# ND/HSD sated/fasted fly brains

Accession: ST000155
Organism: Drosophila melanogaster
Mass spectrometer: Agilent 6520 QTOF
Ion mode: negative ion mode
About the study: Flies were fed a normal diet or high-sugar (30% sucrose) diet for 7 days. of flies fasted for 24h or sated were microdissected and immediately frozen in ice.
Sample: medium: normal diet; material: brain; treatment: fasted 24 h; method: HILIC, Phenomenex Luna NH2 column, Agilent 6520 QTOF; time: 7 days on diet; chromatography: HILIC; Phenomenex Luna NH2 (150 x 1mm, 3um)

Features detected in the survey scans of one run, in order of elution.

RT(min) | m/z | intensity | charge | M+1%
21.02 | 535.808 | 9.2e2 | - | -
21.02 | 259.922 | 8.0e2 | - | -
21.02 | 176.048 | 7.5e2 | - | -
21.04 | 288.910 | 8.4e2 | - | -
21.04 | 255.235 | 7.9e2 | - | -
21.06 | 369.025 | 1.5e3 | - | -
21.06 | 274.885 | 1.0e3 | - | -
21.07 | 192.902 | 9.1e2 | - | -
21.09 | 425.018 | 1.9e3 | 1 | 22
21.09 | 398.861 | 1.7e3 | - | -
21.11 | 580.971 | 1.4e3 | 1 | 33
21.11 | 494.940 | 6.8e2 | - | -
21.12 | 335.904 | 1.8e3 | - | -
21.12 | 330.905 | 9.5e2 | - | -
21.19 | 270.882 | 1.4e3 | - | -
21.19 | 246.062 | 1.1e3 | - | -
21.19 | 114.926 | 7.4e2 | - | -
21.21 | 138.939 | 1.1e3 | - | -
21.21 | 288.914 | 1.0e3 | - | -
21.21 | 306.080 | 7.7e2 | - | -
21.22 | 294.885 | 2.0e3 | - | -
21.24 | 270.886 | 1.3e3 | - | -
21.27 | 577.819 | 7.2e2 | - | -
21.29 | 536.811 | 7.2e2 | - | -
21.32 | 194.942 | 2.3e3 | - | -
21.36 | 208.936 | 1.8e3 | - | -
21.36 | 398.865 | 1.6e3 | - | -
21.37 | 210.921 | 1.9e3 | - | -
21.37 | 275.019 | 1.9e3 | - | -
21.37 | 456.833 | 1.5e3 | - | -
21.37 | 157.125 | 1.0e3 | - | -
21.37 | 519.850 | 7.4e2 | - | -
21.39 | 116.964 | 2.4e3 | - | -
21.39 | 490.800 | 7.3e2 | - | -
21.39 | 311.903 | 7.0e2 | - | -
21.41 | 194.936 | 2.4e3 | - | -
21.41 | 288.911 | 9.7e2 | - | -
21.41 | 254.956 | 8.2e2 | - | -
21.42 | 171.140 | 6.9e2 | - | -
21.44 | 330.901 | 1.1e3 | - | -
